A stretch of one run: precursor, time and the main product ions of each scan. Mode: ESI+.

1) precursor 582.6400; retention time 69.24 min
353.657 6
563.983 100
564.954 6

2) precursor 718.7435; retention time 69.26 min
577.707 24
660.919 5
661.967 5
662.949 9
683.965 11
687.016 4
699.966 11
700.979 49
701.934 100

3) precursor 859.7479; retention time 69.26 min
109.101 6
184.073 100
541.933 4
649.344 4
799.774 4
841.756 6

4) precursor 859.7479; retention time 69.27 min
184.146 5
547.710 5
575.797 6
588.869 5
592.802 6
674.858 9
718.994 8
772.048 8
786.191 7
799.293 5
800.190 22
801.147 6
802.044 17
803.108 9
803.987 26
814.245 10
824.093 9
827.069 5
828.119 7
841.178 43
842.059 100
843.041 21

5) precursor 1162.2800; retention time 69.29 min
580.639 49
581.642 100
582.645 50

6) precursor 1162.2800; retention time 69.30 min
580.962 56
581.891 100
582.843 47

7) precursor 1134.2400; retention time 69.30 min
552.607 53
553.611 92
554.614 45
580.639 47
581.642 100
582.645 51

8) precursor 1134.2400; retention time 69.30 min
552.830 49
553.835 89
554.804 43
580.864 47
581.851 100
582.842 48

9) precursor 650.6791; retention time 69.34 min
296.258 7
324.395 11
384.672 4
590.862 6
623.053 6
631.918 16
632.920 100
633.793 7

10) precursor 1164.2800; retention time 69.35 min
296.330 6
297.335 7
324.362 5
325.366 8
326.370 4
563.632 6
564.636 4
580.640 15
581.642 64
582.645 100
583.649 66
584.651 17

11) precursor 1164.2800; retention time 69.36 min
580.893 17
581.904 65
582.894 100
583.869 65
584.851 17

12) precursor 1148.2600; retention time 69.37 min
566.805 52
567.819 98
568.820 50
580.839 49
581.830 100
582.831 54

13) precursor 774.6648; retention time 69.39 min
580.852 100
755.987 12
757.083 19

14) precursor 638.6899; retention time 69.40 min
97.101 23
227.271 18
259.206 50
282.315 35
283.259 23
296.331 75
298.311 73
300.325 59
311.294 47
316.323 29
324.357 24
328.355 39
329.360 70
338.377 21
352.392 100
354.373 35
356.388 99
357.392 56
412.416 29
550.411 22
580.624 19
590.653 24

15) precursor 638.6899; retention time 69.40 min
259.320 16
354.653 11
422.664 21
550.865 11
577.933 16
578.790 9
582.665 15
590.976 8
592.905 8
608.983 9
619.923 22
620.884 100
621.867 41

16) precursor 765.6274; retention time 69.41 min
597.443 21
653.505 82
709.568 100

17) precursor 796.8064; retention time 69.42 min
684.843 7
739.928 10
740.841 100
778.968 16

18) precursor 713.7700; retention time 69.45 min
132.138 19
133.142 7
580.639 6
581.642 49
582.646 100

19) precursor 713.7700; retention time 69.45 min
580.931 19
581.891 100
582.877 61

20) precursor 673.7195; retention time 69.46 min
560.857 5
613.926 5
615.742 5
654.963 9
655.901 100
656.811 5

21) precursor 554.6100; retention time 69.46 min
296.331 38
297.335 49
298.338 6
300.326 5
301.329 6
535.601 22
536.604 7
554.615 100

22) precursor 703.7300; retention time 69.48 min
184.166 8
340.405 5
364.403 13
365.428 14
631.869 33
643.927 5
645.899 6
647.858 11
667.958 14
671.928 24
684.936 23
685.938 100
686.990 8

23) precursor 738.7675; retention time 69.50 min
580.834 41
582.947 7
606.935 14
607.929 53
631.969 8
634.088 8
651.091 11
655.987 11
667.943 7
674.023 15
674.997 7
675.894 10
680.892 24
681.841 7
682.911 11
685.895 9
693.080 9
695.791 11
703.937 29
720.152 26
720.971 100
721.912 33

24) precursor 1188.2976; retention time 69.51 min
165.972 6
220.026 5
261.028 6
356.973 5
531.151 6
580.638 88
581.646 11
582.636 10
585.093 6
607.660 21
608.669 100
629.395 6
632.866 6
694.012 6
736.799 5
783.989 6
895.545 5
966.249 7
981.350 5
1075.765 6
1151.708 6

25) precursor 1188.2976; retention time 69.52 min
580.842 69
581.828 12
582.882 6
607.065 7
607.884 13
608.876 100

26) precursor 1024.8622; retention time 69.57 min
464.549 76
543.726 6
561.700 100
686.856 38
714.744 20
784.904 18
1007.195 13

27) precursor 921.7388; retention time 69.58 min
552.836 16
575.698 29
576.766 26
580.861 74
597.857 8
598.765 9
599.708 26
600.710 31
601.757 31
602.738 36
622.803 12
623.721 9
624.788 12
625.758 13
626.813 13
650.698 11
861.936 28
862.994 17
887.098 9
903.125 22
904.078 55
905.015 100

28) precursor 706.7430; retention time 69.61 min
653.879 13
671.947 100
688.006 6
688.968 26
689.936 33

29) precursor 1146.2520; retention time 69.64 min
566.812 91
567.814 92
580.814 92
581.814 100

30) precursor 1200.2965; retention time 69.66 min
580.894 49
581.918 4
594.859 5
596.656 18
597.699 19
598.755 15
599.641 4
613.674 25
620.896 100
639.596 12
641.655 8
917.925 4
1126.422 6
1140.531 6
1182.422 26
1184.088 4

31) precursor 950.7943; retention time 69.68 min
184.073 11
370.404 9
580.639 100
581.642 39

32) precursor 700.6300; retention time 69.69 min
580.926 4
581.879 27
582.871 100
583.856 31
681.979 10
682.960 11
683.821 52

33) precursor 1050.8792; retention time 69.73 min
464.475 61
569.726 6
587.719 100
712.826 26
740.799 16
784.976 13
1033.187 12

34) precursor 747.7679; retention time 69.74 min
184.015 8
551.835 5
606.764 25
688.062 7
691.864 6
705.906 6
712.017 9
729.002 9
729.983 100
731.071 19

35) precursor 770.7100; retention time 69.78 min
495.595 16
497.606 56
523.687 22
524.657 86
525.642 100
552.676 15
553.716 21
629.727 5
752.067 8
752.989 11

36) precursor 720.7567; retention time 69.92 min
311.342 4
339.406 4
395.483 5
423.503 5
664.944 5
675.059 4
685.892 27
702.089 17
703.086 59
703.899 100
704.573 4

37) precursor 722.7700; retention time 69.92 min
95.086 37
97.101 100
97.934 28
109.101 88
111.117 77
123.117 69
137.133 50
184.073 72
217.124 53
217.159 37
366.388 30
381.283 31
399.381 29
410.396 31
450.043 28
522.901 31
605.638 71
620.021 34
620.678 28
662.715 72
667.512 49
704.742 66

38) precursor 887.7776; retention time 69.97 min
110.008 11
123.117 15
144.169 9
146.083 9
184.073 100
227.048 10
249.274 9
311.721 10
327.178 9
424.668 11
568.458 10
595.744 9
621.693 9
631.531 12
643.714 10
706.688 9
748.911 13
816.876 11
827.823 13

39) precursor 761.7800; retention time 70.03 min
184.073 100
185.077 14

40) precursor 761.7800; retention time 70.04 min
184.121 41
185.153 11
505.374 6
590.909 11
591.854 5
647.843 5
648.908 12
701.936 9
703.091 7
704.917 6
705.881 16
725.968 7
727.119 5
743.071 15
743.996 100
744.985 20

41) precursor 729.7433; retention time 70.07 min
390.482 7
391.472 9
449.532 8
477.660 7
491.717 8
505.742 8
519.733 8
533.769 9
547.807 9
561.727 8
575.829 7
589.855 8
603.754 9
617.760 6
631.875 6
645.905 9
669.946 6
672.011 8
673.886 10
693.987 10
710.988 12
711.997 100

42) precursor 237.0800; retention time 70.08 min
116.968 45
134.978 6
195.036 100
237.083 12

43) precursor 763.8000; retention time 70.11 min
578.774 7
703.916 6
704.987 4
706.005 8
707.951 9
728.110 5
729.029 4
745.055 28
746.015 100
747.010 16

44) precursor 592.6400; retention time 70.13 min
364.651 26
574.900 100

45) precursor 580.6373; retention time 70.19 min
562.834 100
563.849 73

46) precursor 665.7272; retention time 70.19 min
608.649 22
609.746 73
630.946 43
647.064 38
647.988 100
649.005 64

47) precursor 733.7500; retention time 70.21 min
156.137 14
184.047 23
425.369 5
481.443 8
578.943 11
592.840 5
619.911 10
620.871 10
673.901 8
674.957 7
675.854 7
676.902 8
677.811 40
687.065 13
688.912 4
696.987 15
697.990 14
703.016 5
714.919 58
715.956 100
716.962 26

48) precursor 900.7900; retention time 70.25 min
599.752 8
600.725 22
601.720 32
602.715 37
603.707 29
866.068 7
882.296 4
883.087 37
884.009 100

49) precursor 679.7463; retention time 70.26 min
95.086 7
109.101 5
259.205 17
296.330 6
300.326 6
323.331 100
324.334 63
338.378 4
352.393 11
356.388 6
366.402 7
422.471 8
576.644 10
577.647 4
590.659 42
591.663 22
594.654 28
595.658 14
660.748 8
661.692 6

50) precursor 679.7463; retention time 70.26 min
259.286 19
590.901 9
591.958 8
594.911 8
595.839 11
623.804 6
651.010 7
651.912 6
660.991 100
661.925 88
662.899 28

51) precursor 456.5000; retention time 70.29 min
292.121 4
300.326 22
301.329 100
302.332 92
311.349 5
312.353 8
339.381 16
340.384 20
368.420 6
410.465 6

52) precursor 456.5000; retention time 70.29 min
191.247 9
217.248 8
278.305 5
296.818 17
336.381 8
354.910 7
366.668 42
367.667 58
369.726 18
380.435 7
384.682 22
386.668 14
390.761 6
397.458 4
399.866 8
400.660 27
408.698 24
409.761 100
411.269 12
428.413 7
438.524 54
439.836 26

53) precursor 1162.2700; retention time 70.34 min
580.639 49
581.642 100
582.645 48

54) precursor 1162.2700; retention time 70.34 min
580.938 53
581.904 100
582.885 52

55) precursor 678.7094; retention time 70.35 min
324.278 22
590.894 7
594.989 5
620.065 4
650.991 5
659.952 58
660.951 100
661.913 29

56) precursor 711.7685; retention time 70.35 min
132.138 18
296.331 5
324.362 4
562.629 5
580.639 100
594.655 13

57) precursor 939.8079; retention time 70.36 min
93.919 42
95.085 72
102.128 66
109.101 100
111.117 69
123.117 62
126.122 48
137.830 46
184.074 83
211.771 45
226.760 51
280.881 40
372.082 51
408.092 40
545.469 46
580.638 63
601.375 62
737.730 42
746.305 50
796.161 49
879.854 63
889.748 42

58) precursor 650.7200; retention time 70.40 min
357.222 4
632.872 51
633.860 100

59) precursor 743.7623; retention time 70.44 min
463.703 6
477.761 5
491.692 6
519.751 5
533.797 5
575.913 4
589.903 4
603.886 5
617.907 4
673.914 4
684.044 5
686.028 6
687.934 8
698.020 6
707.992 10
725.054 8
726.016 100
726.925 5

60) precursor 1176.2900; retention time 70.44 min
580.639 50
581.641 97
582.645 47
594.654 45
595.658 100
596.660 47

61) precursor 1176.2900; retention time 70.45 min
580.857 52
581.841 92
582.829 45
594.876 50
595.876 100
596.865 54

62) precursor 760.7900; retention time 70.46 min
184.110 63
702.976 5
704.957 14
726.038 15
729.121 6
742.100 6
743.011 64
744.062 100

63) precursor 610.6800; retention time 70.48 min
352.682 9
353.675 13
592.050 100
593.121 6

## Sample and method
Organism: Homo sapiens
Instrument: LTQ Orbitrap Velos
Material: primary human airway epithelial cells
Treatment: mock infection
Time: 12 h
Method: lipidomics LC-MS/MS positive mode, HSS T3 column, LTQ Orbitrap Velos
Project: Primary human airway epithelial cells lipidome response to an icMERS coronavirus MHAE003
